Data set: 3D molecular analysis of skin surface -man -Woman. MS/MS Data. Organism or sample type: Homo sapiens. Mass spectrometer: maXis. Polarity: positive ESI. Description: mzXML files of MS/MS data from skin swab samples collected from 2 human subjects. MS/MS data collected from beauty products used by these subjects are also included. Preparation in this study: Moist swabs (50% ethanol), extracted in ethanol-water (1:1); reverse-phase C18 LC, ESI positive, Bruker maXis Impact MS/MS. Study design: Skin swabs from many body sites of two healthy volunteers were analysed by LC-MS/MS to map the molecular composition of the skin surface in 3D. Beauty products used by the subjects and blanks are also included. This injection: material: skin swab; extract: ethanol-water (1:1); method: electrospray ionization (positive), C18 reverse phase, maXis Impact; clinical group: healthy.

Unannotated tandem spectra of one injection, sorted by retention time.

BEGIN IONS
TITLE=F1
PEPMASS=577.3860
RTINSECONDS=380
142.059 688
209.029 672
216.104 786
267.276 672
268.256 999
365.132 704
369.223 737
417.254 802
558.328 852
560.310 901
END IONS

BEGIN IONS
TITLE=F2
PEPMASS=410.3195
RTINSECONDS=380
126.081 124
175.075 135
180.877 116
199.107 133
233.879 155
299.254 119
313.206 110
371.158 347
408.269 116
410.322 999
END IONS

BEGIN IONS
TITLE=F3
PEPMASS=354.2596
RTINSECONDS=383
121.077 568
141.074 715
158.168 693
182.121 817
195.059 636
200.122 602
313.185 909
331.183 999
331.307 965
333.697 613
END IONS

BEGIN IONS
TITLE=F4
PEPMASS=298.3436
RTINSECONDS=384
153.028 132
166.058 142
233.082 105
239.233 125
257.246 91
257.268 111
275.258 162
283.264 118
296.342 118
298.344 999
END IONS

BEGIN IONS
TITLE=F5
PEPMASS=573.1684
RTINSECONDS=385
111.958 44
147.118 39
381.100 40
383.229 45
390.652 39
447.247 40
479.251 42
549.993 59
571.356 44
573.171 999
END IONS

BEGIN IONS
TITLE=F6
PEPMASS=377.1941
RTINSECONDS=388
171.116 82
183.146 105
185.209 98
211.908 96
242.027 112
297.240 999
298.242 289
361.296 116
365.203 116
377.195 125
END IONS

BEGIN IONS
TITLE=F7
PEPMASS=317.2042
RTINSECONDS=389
149.058 705
191.139 321
201.911 410
205.037 250
223.168 277
254.247 312
298.006 330
315.168 321
315.203 241
317.205 999
END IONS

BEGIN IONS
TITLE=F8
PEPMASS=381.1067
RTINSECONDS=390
163.075 428
217.191 344
219.170 294
236.887 302
290.889 386
336.342 260
343.236 319
379.149 269
379.188 302
381.110 999
END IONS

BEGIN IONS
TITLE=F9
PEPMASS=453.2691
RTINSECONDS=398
107.089 45
221.136 55
227.200 117
351.710 45
432.243 48
436.673 50
450.790 54
451.386 45
451.752 44
453.276 999
END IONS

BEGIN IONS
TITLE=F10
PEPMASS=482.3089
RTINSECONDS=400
91.040 248
96.043 183
123.116 162
153.125 191
283.258 552
309.298 179
401.274 227
415.277 162
467.322 203
482.315 999
END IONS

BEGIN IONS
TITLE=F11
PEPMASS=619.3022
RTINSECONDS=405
142.942 72
195.066 93
309.113 60
451.314 74
499.366 143
500.354 66
515.361 56
518.820 55
539.361 75
619.308 999
END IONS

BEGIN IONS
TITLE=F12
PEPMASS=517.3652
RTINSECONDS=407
95.050 200
227.119 309
227.144 259
239.095 277
316.286 277
442.160 209
470.197 218
499.393 209
514.624 322
517.366 999
END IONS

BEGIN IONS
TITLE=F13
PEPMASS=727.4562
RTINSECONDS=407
285.244 83
387.355 92
443.882 85
463.240 118
479.221 93
659.445 95
663.355 107
675.581 97
723.523 110
727.457 999
END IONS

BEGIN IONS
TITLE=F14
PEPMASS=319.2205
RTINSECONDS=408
97.009 101
145.167 78
151.095 95
153.100 95
155.134 82
209.012 89
235.065 87
251.201 99
317.199 95
319.223 999
END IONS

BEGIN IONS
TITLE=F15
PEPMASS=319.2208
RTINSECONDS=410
149.102 149
163.206 137
187.781 149
261.879 129
277.226 165
283.126 172
291.292 219
301.901 157
317.199 121
319.221 999
END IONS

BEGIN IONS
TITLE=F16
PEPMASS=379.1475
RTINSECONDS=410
96.056 119
123.116 138
139.147 99
243.103 135
268.090 122
345.248 164
351.653 125
377.178 112
377.321 112
379.147 999
END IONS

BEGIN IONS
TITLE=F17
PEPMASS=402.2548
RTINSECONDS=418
146.094 51
283.266 63
321.040 39
328.887 49
363.191 71
369.740 42
394.169 51
399.236 39
399.312 156
402.258 999
END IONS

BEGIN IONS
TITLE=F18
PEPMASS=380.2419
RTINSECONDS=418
88.890 43
177.936 47
195.128 66
294.215 44
349.169 55
359.219 49
369.753 85
377.741 44
378.230 43
380.245 999
END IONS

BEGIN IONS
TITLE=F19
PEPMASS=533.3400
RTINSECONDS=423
169.910 68
235.131 73
385.187 72
491.317 66
495.205 81
523.126 66
531.173 66
531.385 999
531.811 72
533.344 784
END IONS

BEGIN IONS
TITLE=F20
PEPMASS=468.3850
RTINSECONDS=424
133.084 111
177.112 202
257.250 222
258.257 73
283.171 229
301.274 113
451.361 999
452.365 290
465.856 81
468.381 181
END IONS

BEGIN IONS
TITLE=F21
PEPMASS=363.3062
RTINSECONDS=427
133.087 517
134.092 293
169.200 299
195.121 471
243.146 293
297.240 517
298.243 316
303.193 293
351.206 321
361.365 999
END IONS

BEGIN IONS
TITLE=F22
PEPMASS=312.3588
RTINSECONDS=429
122.117 25
185.885 22
198.190 25
199.889 22
213.933 24
231.838 23
242.055 30
274.315 24
295.294 22
312.362 999
END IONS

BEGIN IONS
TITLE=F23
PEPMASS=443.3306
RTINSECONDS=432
133.077 47
255.227 59
255.267 53
299.165 47
306.989 48
386.169 48
415.160 55
425.349 47
441.191 66
443.334 999
END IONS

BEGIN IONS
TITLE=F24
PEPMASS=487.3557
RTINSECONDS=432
211.205 52
228.863 69
235.782 67
252.875 59
386.180 55
417.336 73
442.348 56
465.163 73
479.269 66
487.360 999
END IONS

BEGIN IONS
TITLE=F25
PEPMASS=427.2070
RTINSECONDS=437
119.086 91
129.054 88
219.226 63
252.910 76
283.167 72
311.293 94
327.163 70
424.794 91
425.211 125
427.209 999
END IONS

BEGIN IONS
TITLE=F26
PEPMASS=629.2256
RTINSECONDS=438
105.031 136
256.254 152
279.159 130
388.233 138
427.213 180
455.349 227
622.914 141
625.863 166
626.621 188
629.235 999
END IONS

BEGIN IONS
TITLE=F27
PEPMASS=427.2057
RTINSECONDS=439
115.042 60
194.120 56
233.152 67
289.729 60
311.298 122
357.305 66
379.242 76
398.039 85
407.361 67
427.208 999
END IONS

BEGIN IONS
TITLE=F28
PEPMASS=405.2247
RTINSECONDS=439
129.022 221
194.151 173
211.176 185
217.150 197
325.068 197
325.269 999
326.274 441
327.278 180
329.153 225
364.181 245
END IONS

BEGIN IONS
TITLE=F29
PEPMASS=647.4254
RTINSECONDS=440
92.063 176
280.174 155
367.207 155
457.295 164
561.324 179
622.040 176
632.213 155
643.392 204
645.425 220
647.429 999
END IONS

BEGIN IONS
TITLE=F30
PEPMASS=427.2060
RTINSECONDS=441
128.952 157
303.227 127
311.293 139
345.250 112
361.247 127
392.692 136
409.308 121
425.281 106
425.327 106
427.210 999
END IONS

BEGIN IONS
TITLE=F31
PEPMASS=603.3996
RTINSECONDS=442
227.111 347
248.116 305
260.281 333
315.140 340
381.984 319
487.316 340
535.352 312
572.247 305
601.396 411
603.406 999
END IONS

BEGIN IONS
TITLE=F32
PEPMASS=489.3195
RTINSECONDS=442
195.114 56
218.943 63
219.117 54
307.195 54
307.223 53
377.137 55
464.560 55
479.340 54
487.360 999
489.323 267
END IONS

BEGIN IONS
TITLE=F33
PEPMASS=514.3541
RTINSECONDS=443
145.124 666
210.110 633
244.167 655
273.192 589
302.213 999
331.212 899
497.359 755
511.346 966
512.325 844
514.351 933
END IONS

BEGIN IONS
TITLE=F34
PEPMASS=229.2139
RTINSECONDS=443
117.092 287
121.097 302
123.114 387
144.935 395
145.118 333
179.011 325
195.145 418
205.982 310
226.997 449
229.216 999
END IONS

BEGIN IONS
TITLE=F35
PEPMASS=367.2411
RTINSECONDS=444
95.085 27
104.945 29
127.132 29
176.038 34
197.057 29
249.827 27
278.046 28
347.356 29
365.136 290
367.246 999
END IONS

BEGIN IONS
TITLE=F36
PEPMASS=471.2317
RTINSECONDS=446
127.887 65
133.089 71
142.943 178
176.146 65
187.100 69
195.115 66
228.776 77
344.850 65
416.744 87
471.238 999
END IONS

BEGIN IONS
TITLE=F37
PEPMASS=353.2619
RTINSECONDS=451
101.045 346
103.060 440
191.817 307
251.263 307
252.926 307
281.127 378
331.300 999
332.294 393
335.292 370
353.265 653
END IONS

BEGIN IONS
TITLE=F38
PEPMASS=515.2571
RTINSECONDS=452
142.939 184
347.248 133
380.720 104
435.375 133
482.305 378
482.813 173
512.307 104
513.298 101
513.610 108
515.259 999
END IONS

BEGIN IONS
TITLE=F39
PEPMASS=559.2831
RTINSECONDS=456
142.938 132
236.125 91
479.392 123
480.386 117
517.352 94
533.313 99
557.087 138
557.326 161
557.390 146
559.286 999
END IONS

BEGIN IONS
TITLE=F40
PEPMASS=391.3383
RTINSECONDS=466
113.139 136
127.145 124
133.087 185
140.068 131
177.109 119
195.118 325
196.120 124
197.231 119
389.428 126
391.341 999
END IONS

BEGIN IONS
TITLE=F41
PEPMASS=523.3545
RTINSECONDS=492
107.056 190
180.962 183
185.136 169
219.137 163
295.256 149
339.316 142
381.284 250
434.828 149
489.377 135
523.357 999
END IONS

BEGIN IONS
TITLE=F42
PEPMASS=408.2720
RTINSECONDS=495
155.091 236
175.143 175
205.000 179
210.110 265
221.163 179
349.979 273
378.238 228
405.792 175
406.325 163
408.278 999
END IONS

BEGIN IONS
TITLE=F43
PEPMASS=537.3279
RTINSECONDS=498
114.869 167
223.109 204
289.150 167
391.234 160
430.783 186
434.202 152
455.951 152
520.044 160
526.336 167
537.329 999
END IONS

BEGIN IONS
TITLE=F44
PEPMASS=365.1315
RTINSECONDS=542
110.140 59
126.834 54
158.964 173
226.951 120
243.097 59
248.059 57
341.759 57
361.127 83
363.316 56
365.136 999
END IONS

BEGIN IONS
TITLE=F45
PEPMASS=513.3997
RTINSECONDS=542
166.095 766
242.925 495
290.289 466
351.206 514
373.724 621
419.372 621
488.653 466
495.585 466
510.339 999
510.855 815
END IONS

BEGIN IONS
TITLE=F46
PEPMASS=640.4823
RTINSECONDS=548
580.627 89
608.379 99
608.929 83
615.729 105
616.047 95
617.901 100
620.898 87
624.409 100
638.510 87
640.484 999
END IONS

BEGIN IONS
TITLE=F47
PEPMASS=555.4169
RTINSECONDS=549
226.958 83
354.898 63
400.222 66
438.418 66
472.508 86
499.099 68
536.213 66
548.612 74
552.637 87
555.422 999
END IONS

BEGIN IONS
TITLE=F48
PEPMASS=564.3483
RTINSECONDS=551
337.102 199
430.914 398
529.376 328
532.370 255
542.704 238
543.015 224
560.878 381
561.394 276
562.367 608
564.356 999
END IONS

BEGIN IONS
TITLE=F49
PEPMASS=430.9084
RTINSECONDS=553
152.119 96
211.871 113
226.951 999
274.981 115
298.299 110
311.299 127
365.141 113
398.322 106
413.386 127
429.317 120
END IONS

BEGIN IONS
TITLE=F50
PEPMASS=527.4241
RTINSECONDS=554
210.116 126
364.303 77
380.270 79
483.400 130
485.305 81
506.203 77
524.406 93
524.854 91
525.364 93
527.424 999
END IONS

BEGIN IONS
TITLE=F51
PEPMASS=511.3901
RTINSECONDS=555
128.076 43
158.965 41
161.115 41
181.992 51
226.947 65
242.925 47
296.359 47
490.466 43
508.576 63
511.395 999
END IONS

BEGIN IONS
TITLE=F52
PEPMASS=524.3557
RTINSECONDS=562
173.797 94
252.894 90
270.311 92
382.321 96
457.840 136
513.354 100
513.871 102
522.363 216
522.595 629
524.358 999
END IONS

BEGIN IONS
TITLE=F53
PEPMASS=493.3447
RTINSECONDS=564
134.154 80
145.116 75
226.959 65
242.286 66
327.221 79
328.257 115
329.770 87
490.310 66
491.373 67
493.348 999
END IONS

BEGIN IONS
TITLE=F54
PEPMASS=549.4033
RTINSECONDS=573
160.938 196
298.347 995
299.348 297
377.243 196
396.083 196
413.494 210
479.974 205
480.365 214
525.952 269
549.406 999
END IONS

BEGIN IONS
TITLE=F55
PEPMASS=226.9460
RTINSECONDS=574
131.058 317
158.966 999
185.993 309
211.115 380
END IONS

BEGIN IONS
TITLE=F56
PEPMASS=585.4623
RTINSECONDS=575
158.959 159
199.169 212
226.943 258
328.236 149
352.908 146
379.921 149
446.984 152
554.866 149
582.906 149
585.468 999
END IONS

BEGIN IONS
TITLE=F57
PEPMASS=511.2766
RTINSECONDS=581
142.937 999
195.058 293
306.898 344
469.327 405
477.862 310
508.579 491
508.655 370
509.387 362
509.576 500
511.272 620
END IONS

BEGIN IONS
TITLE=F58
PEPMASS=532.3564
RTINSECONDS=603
209.154 597
493.252 671
496.290 879
518.775 760
521.358 850
523.355 597
529.392 611
529.657 731
530.381 656
532.354 999
END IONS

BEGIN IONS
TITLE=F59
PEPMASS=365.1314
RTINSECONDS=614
182.073 195
314.731 295
317.910 276
321.911 239
343.886 189
344.950 189
358.966 195
359.925 283
360.401 207
365.133 999
END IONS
